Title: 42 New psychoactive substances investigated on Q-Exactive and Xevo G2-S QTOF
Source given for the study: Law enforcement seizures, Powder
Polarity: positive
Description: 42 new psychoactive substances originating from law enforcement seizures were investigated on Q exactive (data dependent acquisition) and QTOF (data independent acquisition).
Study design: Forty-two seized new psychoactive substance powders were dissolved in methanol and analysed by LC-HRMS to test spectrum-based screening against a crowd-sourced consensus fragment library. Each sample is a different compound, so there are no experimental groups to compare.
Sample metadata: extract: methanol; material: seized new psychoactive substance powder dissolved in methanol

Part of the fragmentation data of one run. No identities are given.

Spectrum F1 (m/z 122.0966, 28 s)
(83.0615, 1); (122.0966, 100)

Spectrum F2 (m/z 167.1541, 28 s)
(56.9657, 3); (84.9604, 100); (102.9707, 14); (120.9811, 3); (125.9864, 2); (142.9671, 6);
(143.9968, 3); (167.1544, 34)

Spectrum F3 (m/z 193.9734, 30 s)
(82.0153, 6); (86.9933, 11); (89.0612, 11); (100.0249, 22); (101.0269, 5); (102.0225, 8);
(105.0037, 13); (109.9601, 4); (110.0102, 14); (111.0113, 5); (112.0077, 4); (113.9652, 10);
(118.0365, 6); (128.0194, 100); (129.0220, 30); (130.0185, 35); (131.9758, 4); (146.0299, 19);
(147.0331, 5); (148.0292, 7); (169.0421, 5); (171.0404, 5)

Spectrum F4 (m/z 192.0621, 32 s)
(59.0500, 3); (68.9837, 3); (82.0153, 5); (86.9943, 7); (100.0249, 15); (105.0037, 7);
(110.0104, 11); (118.0353, 5); (128.0195, 100); (129.0222, 15); (130.0169, 11); (146.0299, 21);
(147.0313, 3); (151.0370, 4); (166.9839, 5); (169.0424, 5)

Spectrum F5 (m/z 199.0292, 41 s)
(72.0454, 3); (74.0971, 34); (78.9985, 5); (90.9782, 4); (97.0091, 17); (100.0762, 11);
(106.9923, 50); (125.0027, 100); (128.9524, 12); (135.9471, 5); (146.9615, 7); (153.9567, 3);
(158.0028, 52); (158.9633, 4); (174.9849, 11); (176.0134, 32); (177.0184, 2)

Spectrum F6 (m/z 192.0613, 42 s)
(59.0500, 6); (68.9836, 5); (82.0144, 8); (86.9933, 12); (100.0248, 20); (101.0268, 3);
(102.0223, 3); (105.0037, 10); (110.0090, 14); (118.0352, 7); (128.0194, 100); (129.0222, 16);
(130.0185, 13); (146.0298, 20); (147.0310, 3); (151.0353, 4)

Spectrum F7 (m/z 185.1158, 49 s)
(81.0712, 2); (84.0815, 4); (84.9603, 100); (98.9859, 3); (102.9706, 17); (107.0861, 4);
(113.9654, 7); (120.9809, 5); (121.1028, 3); (125.9865, 10); (131.9757, 3); (143.9968, 21);
(162.0095, 3); (167.1087, 3)

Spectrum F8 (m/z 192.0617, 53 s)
(59.0500, 17); (68.9837, 2); (82.0145, 5); (86.9944, 8); (87.0456, 2); (100.0249, 15);
(102.0234, 2); (105.0037, 8); (110.0104, 10); (118.0352, 5); (128.0194, 100); (129.0222, 17);
(130.0185, 14); (146.0299, 24); (147.0311, 4); (148.0294, 3); (149.0240, 3); (151.0358, 5);
(166.9836, 2)

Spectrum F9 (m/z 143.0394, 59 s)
(59.0613, 4); (62.9299, 12); (70.0140, 2); (79.0186, 15); (81.0714, 2); (84.9604, 15);
(88.0238, 12); (97.0092, 2); (102.9709, 3); (103.9573, 7); (120.0239, 11); (121.9665, 100)

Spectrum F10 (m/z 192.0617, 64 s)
(59.0501, 20); (68.9837, 2); (82.0146, 5); (86.9943, 6); (87.0458, 2); (100.0249, 14);
(101.0268, 2); (105.0037, 6); (110.0091, 13); (118.0352, 6); (128.0195, 100); (129.0205, 16);
(130.0185, 13); (146.0300, 23); (147.0328, 3); (149.0253, 2); (151.0370, 3); (166.9818, 4);
(169.0422, 2)

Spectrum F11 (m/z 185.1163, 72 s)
(81.0714, 3); (84.9604, 100); (93.0713, 2); (95.0870, 2); (98.9857, 3); (102.9707, 20);
(107.0862, 4); (109.0663, 3); (113.9640, 6); (120.9810, 6); (121.1031, 3); (125.9866, 8);
(131.9759, 2); (139.1134, 2); (141.9606, 2); (143.9969, 19); (149.0982, 2); (162.0096, 4);
(167.1088, 3)

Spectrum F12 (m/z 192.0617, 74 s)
(59.0501, 15); (68.9830, 3); (82.0153, 5); (86.9943, 7); (87.0455, 2); (100.0249, 14);
(105.0037, 6); (110.0104, 10); (111.0115, 2); (118.0354, 4); (128.0195, 100); (129.0223, 15);
(130.0185, 11); (146.0299, 23); (147.0330, 4); (148.0275, 3); (149.0251, 3); (151.0366, 4);
(166.9814, 4)

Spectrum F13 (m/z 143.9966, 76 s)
(59.0614, 3); (62.9300, 14); (79.0186, 8); (81.0715, 3); (84.9604, 16); (88.0238, 9);
(102.9719, 3); (103.9573, 8); (120.0240, 7); (121.9665, 100)

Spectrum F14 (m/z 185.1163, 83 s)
(81.0715, 2); (84.9603, 100); (98.9856, 2); (102.9707, 19); (107.0861, 4); (113.9642, 5);
(120.9811, 6); (121.1029, 4); (123.1185, 2); (125.9866, 8); (131.9759, 2); (143.9969, 19);
(149.0981, 3); (159.9718, 2); (162.0076, 4); (167.1066, 4)

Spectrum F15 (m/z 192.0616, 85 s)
(59.0500, 18); (68.9836, 2); (82.0145, 5); (86.9943, 7); (100.0249, 14); (105.0039, 8);
(110.0105, 11); (118.0354, 4); (128.0195, 100); (129.0222, 16); (130.0185, 12); (146.0299, 22);
(147.0333, 5); (148.0293, 3); (149.0256, 2); (151.0364, 4); (166.9815, 3)

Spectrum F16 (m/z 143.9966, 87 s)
(59.0613, 3); (62.9299, 14); (70.0140, 3); (79.0186, 12); (81.0714, 3); (84.9604, 16);
(88.0238, 10); (102.9708, 3); (103.9573, 7); (120.0240, 7); (121.9665, 100)

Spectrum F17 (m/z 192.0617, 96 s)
(59.0500, 19); (68.9836, 3); (82.0153, 5); (86.9943, 7); (100.0249, 13); (105.0037, 7);
(110.0090, 11); (118.0351, 4); (128.0195, 100); (129.0221, 17); (130.0185, 11); (146.0299, 21);
(147.0330, 3); (148.0293, 2); (149.0237, 3); (151.0357, 4); (166.9815, 3)

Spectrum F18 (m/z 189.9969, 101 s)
(59.0500, 5); (82.0152, 5); (86.9943, 6); (88.9541, 3); (100.0248, 13); (105.0049, 6);
(110.0092, 13); (118.0366, 3); (121.9676, 2); (122.9630, 3); (124.9613, 4); (128.0194, 100);
(146.0299, 23); (149.0233, 12); (151.0368, 4); (164.9832, 14); (166.9815, 23); (169.0422, 2)

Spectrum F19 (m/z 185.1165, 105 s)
(81.0714, 2); (84.9604, 100); (88.0231, 2); (95.0871, 2); (98.9858, 2); (102.9707, 19);
(107.0861, 4); (109.0667, 3); (113.9641, 6); (120.9826, 6); (121.1029, 3); (125.9879, 10);
(131.9759, 3); (143.9969, 18); (149.0984, 3); (162.0100, 4); (167.1071, 4)

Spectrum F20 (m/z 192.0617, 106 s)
(59.0500, 18); (68.9836, 3); (82.0145, 7); (86.9943, 8); (87.0456, 2); (100.0249, 13);
(105.0038, 7); (110.0090, 15); (118.0353, 5); (128.0194, 100); (129.0222, 17); (130.0185, 11);
(146.0299, 22); (147.0311, 3); (148.0292, 3); (149.0232, 3); (151.0360, 3); (166.9813, 4)

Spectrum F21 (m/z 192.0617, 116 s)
(59.0500, 16); (82.0153, 5); (86.9943, 6); (100.0248, 14); (105.0037, 7); (110.0091, 12);
(118.0366, 4); (128.0194, 100); (129.0221, 17); (130.0168, 12); (146.0299, 22); (147.0316, 3);
(148.0273, 3); (149.0256, 2); (151.0359, 5); (166.9838, 3)

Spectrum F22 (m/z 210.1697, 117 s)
(59.0504, 3); (84.9604, 100); (85.9646, 4); (86.9564, 3); (88.9532, 10); (102.9707, 18);
(120.9811, 5); (125.9864, 12); (143.9969, 27); (145.0007, 3); (147.9903, 3); (162.0074, 3)

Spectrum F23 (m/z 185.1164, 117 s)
(84.9603, 100); (93.0714, 3); (98.9856, 2); (102.9706, 20); (107.0858, 5); (113.9652, 6);
(120.9809, 5); (121.1026, 3); (125.9864, 9); (131.9758, 2); (143.9967, 21); (149.0978, 2);
(162.0095, 3); (167.1065, 5)

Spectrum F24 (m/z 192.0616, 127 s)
(59.0500, 17); (68.9836, 3); (82.0145, 5); (86.9943, 8); (87.0455, 2); (100.0249, 14);
(101.0269, 2); (105.0037, 7); (110.0103, 12); (111.0113, 2); (118.0365, 5); (128.0194, 100);
(129.0221, 14); (130.0184, 10); (146.0298, 24); (147.0312, 5); (148.0293, 3); (149.0253, 2);
(151.0360, 4); (166.9820, 4)

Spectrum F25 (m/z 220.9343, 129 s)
(84.9612, 11); (87.0447, 100); (90.9773, 58); (101.0607, 10); (111.9697, 10); (154.8958, 6)

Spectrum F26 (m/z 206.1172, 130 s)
(84.9603, 100); (87.0447, 2); (102.9707, 17); (120.9811, 5); (125.9864, 17); (135.0442, 4);
(143.9969, 33); (162.0074, 5); (206.1178, 3)

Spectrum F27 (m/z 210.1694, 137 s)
(59.0500, 3); (84.9603, 100); (85.9637, 4); (86.9573, 2); (88.9532, 12); (89.0612, 2);
(102.9707, 18); (120.9810, 5); (125.9865, 13); (143.9969, 26); (145.0019, 2); (147.9900, 3);
(162.0095, 3)

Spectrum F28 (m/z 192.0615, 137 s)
(59.0500, 16); (68.9837, 2); (82.0144, 6); (86.9943, 7); (100.0248, 16); (102.0234, 2);
(105.0037, 8); (110.0104, 13); (118.0353, 5); (128.0194, 100); (129.0222, 15); (130.0185, 12);
(146.0298, 23); (147.0311, 4); (148.0294, 2); (149.0253, 2); (151.0358, 5); (166.9838, 3)

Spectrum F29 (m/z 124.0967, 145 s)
(56.9659, 5); (67.0556, 3); (70.0138, 4); (79.0193, 21); (79.0396, 2); (79.0555, 3);
(80.0506, 3); (81.0713, 13); (83.0616, 4); (84.9604, 20); (88.0247, 16); (89.0609, 4);
(92.1171, 3); (96.0457, 5); (102.9716, 4); (106.0667, 21); (107.0716, 4); (122.0611, 5);
(122.0968, 100)

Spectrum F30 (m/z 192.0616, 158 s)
(59.0500, 16); (68.9836, 3); (82.0144, 5); (86.9943, 6); (100.0248, 16); (105.0038, 7);
(110.0090, 12); (118.0353, 4); (128.0194, 100); (129.0222, 16); (130.0185, 11); (146.0318, 21);
(147.0333, 3); (148.0293, 3); (151.0363, 4); (166.9816, 3)

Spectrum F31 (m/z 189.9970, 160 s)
(59.0505, 3); (68.9837, 2); (82.0145, 5); (86.9944, 6); (100.0249, 13); (105.0038, 5);
(110.0104, 13); (118.0354, 4); (122.9633, 3); (124.9600, 5); (128.0195, 100); (146.0319, 22);
(149.0235, 14); (150.0283, 2); (151.0364, 5); (164.9856, 15); (166.9815, 19)

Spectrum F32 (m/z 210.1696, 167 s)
(59.0500, 3); (84.9603, 100); (85.9636, 4); (86.9571, 3); (88.9531, 8); (102.9706, 16);
(120.9809, 5); (125.9864, 13); (143.9968, 25); (145.0001, 3); (147.9898, 2); (162.0074, 4)

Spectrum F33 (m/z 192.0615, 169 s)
(59.0500, 17); (68.9835, 3); (82.0144, 5); (86.9942, 7); (100.0248, 17); (105.0037, 8);
(110.0090, 14); (118.0352, 5); (128.0194, 100); (129.0220, 17); (130.0168, 11); (146.0298, 23);
(147.0332, 4); (148.0274, 3); (149.0251, 3); (151.0355, 5); (166.9814, 3)

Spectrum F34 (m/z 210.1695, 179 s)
(59.0505, 3); (84.9603, 100); (85.9637, 4); (86.9572, 4); (88.9541, 8); (102.9707, 17);
(120.9812, 5); (125.9864, 13); (143.9968, 25); (145.0003, 3); (147.9899, 3); (162.0098, 3)

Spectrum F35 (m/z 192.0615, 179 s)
(59.0500, 17); (68.9836, 2); (82.0153, 6); (86.9943, 7); (100.0248, 15); (102.0234, 2);
(105.0049, 6); (110.0104, 12); (118.0352, 5); (128.0194, 100); (129.0221, 18); (130.0186, 12);
(146.0298, 22); (147.0333, 3); (148.0294, 2); (151.0358, 5); (166.9837, 4)

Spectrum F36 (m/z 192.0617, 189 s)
(59.0500, 15); (68.9836, 2); (82.0145, 6); (86.9942, 7); (100.0248, 14); (105.0036, 6);
(110.0103, 11); (118.0352, 5); (128.0194, 100); (129.0205, 16); (130.0184, 11); (146.0298, 22);
(147.0310, 4); (148.0292, 3); (149.0252, 2); (151.0356, 6); (166.9817, 3)

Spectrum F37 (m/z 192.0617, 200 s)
(59.0500, 14); (82.0145, 5); (86.9943, 6); (100.0249, 14); (105.0038, 7); (110.0104, 11);
(111.0116, 2); (118.0367, 5); (128.0195, 100); (129.0221, 16); (130.0186, 12); (146.0299, 19);
(147.0311, 4); (148.0293, 2); (151.0357, 4); (166.9840, 3)

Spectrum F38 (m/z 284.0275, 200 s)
(212.9254, 2); (212.9547, 100); (213.9612, 11); (214.9526, 92); (284.0280, 22)

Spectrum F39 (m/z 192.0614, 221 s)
(59.0500, 14); (68.9836, 3); (82.0144, 6); (86.9942, 8); (100.0248, 16); (105.0048, 8);
(110.0090, 14); (118.0352, 5); (128.0194, 100); (129.0222, 17); (130.0167, 13); (146.0298, 24);
(147.0328, 4); (148.0291, 3); (151.0357, 5); (166.9834, 3)

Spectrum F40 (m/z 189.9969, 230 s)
(59.0505, 2); (82.0153, 5); (86.9943, 5); (100.0247, 13); (105.0036, 5); (110.0103, 12);
(118.0353, 3); (122.9631, 2); (124.9614, 3); (128.0193, 100); (146.0297, 21); (149.0234, 7);
(151.0356, 6); (164.9832, 11); (166.9814, 19)

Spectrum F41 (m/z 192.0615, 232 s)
(59.0500, 14); (68.9837, 3); (82.0153, 5); (86.9943, 6); (100.0248, 14); (105.0037, 7);
(110.0090, 12); (118.0352, 5); (128.0194, 100); (129.0222, 16); (130.0185, 12); (146.0298, 21);
(147.0309, 4); (148.0294, 3); (151.0356, 6); (166.9838, 3)

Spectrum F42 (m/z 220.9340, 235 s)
(58.8947, 8); (84.9608, 8); (87.0446, 100); (90.9733, 7); (90.9772, 48); (111.9693, 15);
(112.9678, 7); (157.9755, 9)

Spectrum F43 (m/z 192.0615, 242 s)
(59.0500, 13); (68.9836, 2); (82.0144, 5); (86.9933, 6); (100.0248, 15); (105.0036, 6);
(110.0090, 13); (118.0353, 5); (128.0194, 100); (129.0221, 15); (130.0167, 12); (146.0299, 24);
(147.0310, 5); (148.0293, 3); (151.0359, 5); (166.9816, 3)

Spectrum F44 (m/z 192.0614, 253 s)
(59.0500, 13); (68.9836, 2); (82.0153, 5); (86.9942, 7); (100.0248, 15); (105.0037, 8);
(110.0103, 12); (111.0114, 2); (118.0366, 6); (128.0194, 100); (129.0222, 15); (130.0185, 12);
(146.0298, 24); (147.0329, 4); (148.0293, 3); (149.0253, 2); (151.0354, 6); (166.9815, 3)

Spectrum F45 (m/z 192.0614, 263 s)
(59.0500, 14); (68.9836, 3); (82.0145, 6); (86.9943, 7); (100.0249, 16); (101.0268, 2);
(105.0037, 7); (110.0103, 13); (118.0354, 5); (128.0194, 100); (129.0222, 17); (130.0185, 12);
(146.0299, 23); (147.0310, 4); (148.0291, 2); (149.0254, 2); (151.0359, 5); (166.9816, 3)

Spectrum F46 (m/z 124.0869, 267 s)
(56.9659, 2); (79.0192, 10); (81.0709, 1); (83.0620, 3); (84.9611, 10); (85.1147, 2);
(88.0246, 9); (95.0866, 2); (96.0458, 3); (106.0667, 10); (107.0622, 2); (107.0713, 3);
(122.0614, 2); (122.0966, 69); (124.0884, 100)

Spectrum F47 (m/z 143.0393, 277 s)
(59.0612, 4); (62.9299, 13); (70.0134, 3); (79.0185, 12); (84.9603, 3); (88.0237, 9);
(103.9572, 7); (120.0237, 5); (121.9663, 100)

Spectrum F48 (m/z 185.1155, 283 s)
(81.0714, 4); (84.9604, 100); (88.0229, 3); (98.9855, 4); (102.9718, 17); (107.0872, 5);
(109.0665, 4); (113.9654, 9); (120.9826, 7); (121.9665, 7); (123.0820, 3); (125.9882, 9);
(143.9987, 19); (149.0973, 3); (162.0097, 5); (167.1069, 8)

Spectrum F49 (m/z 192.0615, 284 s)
(59.0500, 12); (68.9836, 3); (82.0144, 6); (86.9943, 6); (100.0249, 14); (105.0037, 7);
(110.0090, 13); (118.0352, 4); (128.0194, 100); (129.0221, 15); (130.0168, 11); (146.0298, 22);
(147.0311, 4); (148.0292, 2); (151.0355, 6); (166.9814, 3)

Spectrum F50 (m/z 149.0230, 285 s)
(59.0504, 5); (64.9281, 20); (73.0657, 10); (82.0153, 7); (86.9934, 9); (87.0456, 5);
(88.0405, 2); (89.0604, 38); (100.0248, 25); (105.0049, 10); (105.9556, 5); (110.0103, 6);
(118.0356, 8); (121.0301, 3); (123.9647, 100); (124.9694, 7); (128.0195, 56); (146.0299, 14);
(146.9826, 7); (149.0236, 24)

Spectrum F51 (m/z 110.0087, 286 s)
(67.0554, 42); (69.0459, 21); (81.0710, 12); (108.0823, 100)

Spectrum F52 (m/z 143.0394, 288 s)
(56.9657, 2); (59.0612, 5); (62.9299, 15); (70.0140, 3); (79.0185, 14); (84.9603, 2);
(88.0238, 13); (103.9572, 8); (120.0252, 4); (121.9664, 100)

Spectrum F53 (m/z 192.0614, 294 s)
(59.0500, 14); (68.9836, 3); (82.0144, 6); (86.9934, 7); (100.0248, 15); (105.0037, 8);
(110.0090, 12); (111.0101, 2); (118.0354, 5); (128.0194, 100); (129.0221, 16); (130.0168, 12);
(146.0298, 22); (147.0328, 4); (148.0292, 3); (151.0355, 5); (166.9837, 3)

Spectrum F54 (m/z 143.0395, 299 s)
(56.9657, 3); (59.0613, 5); (62.9299, 14); (70.0134, 4); (79.0186, 22); (88.0238, 14);
(103.9560, 7); (120.0238, 4); (121.9664, 100)

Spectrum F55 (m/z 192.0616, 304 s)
(59.0500, 11); (68.9836, 3); (82.0153, 6); (86.9943, 7); (100.0248, 15); (105.0049, 7);
(110.0104, 12); (118.0352, 5); (128.0194, 100); (129.0222, 15); (130.0186, 12); (146.0299, 22);
(147.0332, 3); (148.0276, 2); (151.0355, 6); (166.9813, 3)

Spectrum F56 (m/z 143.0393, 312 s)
(59.0612, 4); (62.9299, 13); (70.0133, 3); (79.0185, 16); (84.9604, 2); (88.0238, 12);
(103.9571, 7); (120.0238, 4); (121.9664, 100)

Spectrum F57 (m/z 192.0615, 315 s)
(59.0500, 12); (68.9837, 3); (82.0145, 5); (86.9943, 7); (100.0249, 15); (105.0038, 7);
(110.0091, 12); (118.0353, 5); (128.0195, 100); (129.0206, 15); (130.0185, 12); (146.0299, 22);
(147.0311, 4); (148.0294, 3); (151.0356, 7); (166.9814, 3)

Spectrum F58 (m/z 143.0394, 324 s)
(59.0613, 5); (62.9299, 14); (70.0133, 2); (79.0186, 14); (84.9605, 2); (88.0238, 12);
(103.9572, 8); (120.0240, 4); (121.9664, 100)

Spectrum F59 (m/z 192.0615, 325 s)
(59.0500, 10); (68.9836, 2); (82.0153, 5); (86.9943, 7); (100.0248, 14); (105.0037, 7);
(110.0104, 11); (118.0366, 5); (128.0194, 100); (129.0223, 16); (130.0185, 12); (146.0299, 25);
(147.0309, 4); (148.0275, 2); (151.0353, 7); (166.9836, 3)

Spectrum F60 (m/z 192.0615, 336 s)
(59.0500, 13); (68.9836, 2); (82.0144, 6); (86.9942, 7); (100.0248, 14); (105.0048, 7);
(110.0089, 14); (118.0353, 5); (128.0193, 100); (129.0220, 15); (130.0184, 11); (146.0298, 20);
(147.0308, 4); (148.0272, 2); (151.0355, 7); (166.9813, 2)

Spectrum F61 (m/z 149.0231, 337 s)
(59.0504, 4); (64.9280, 21); (73.0656, 7); (86.9942, 4); (87.0456, 4); (89.0603, 27);
(100.0247, 15); (105.0048, 8); (105.9553, 5); (110.0103, 4); (118.0365, 6); (121.0298, 4);
(123.9645, 100); (124.9692, 5); (128.0195, 40); (146.0298, 11); (146.9824, 7); (149.0235, 16)

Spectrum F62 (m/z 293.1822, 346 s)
(84.0815, 2); (135.0442, 20); (136.0475, 20); (137.0513, 3); (140.1434, 21); (141.1469, 21);
(149.0234, 9); (150.0268, 9); (162.0996, 2); (189.0911, 7); (190.0944, 15); (191.1000, 3);
(192.1108, 2); (219.1018, 6); (220.1050, 20); (221.1074, 5); (291.1333, 4); (291.1473, 4);
(291.1783, 100); (293.1833, 3)

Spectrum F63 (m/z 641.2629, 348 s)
(117.0700, 4); (149.0232, 8); (175.0752, 4); (260.1643, 23); (261.1672, 3); (288.1592, 100);
(289.1627, 15); (370.1070, 13); (371.1096, 3); (372.1060, 3); (641.2642, 19)
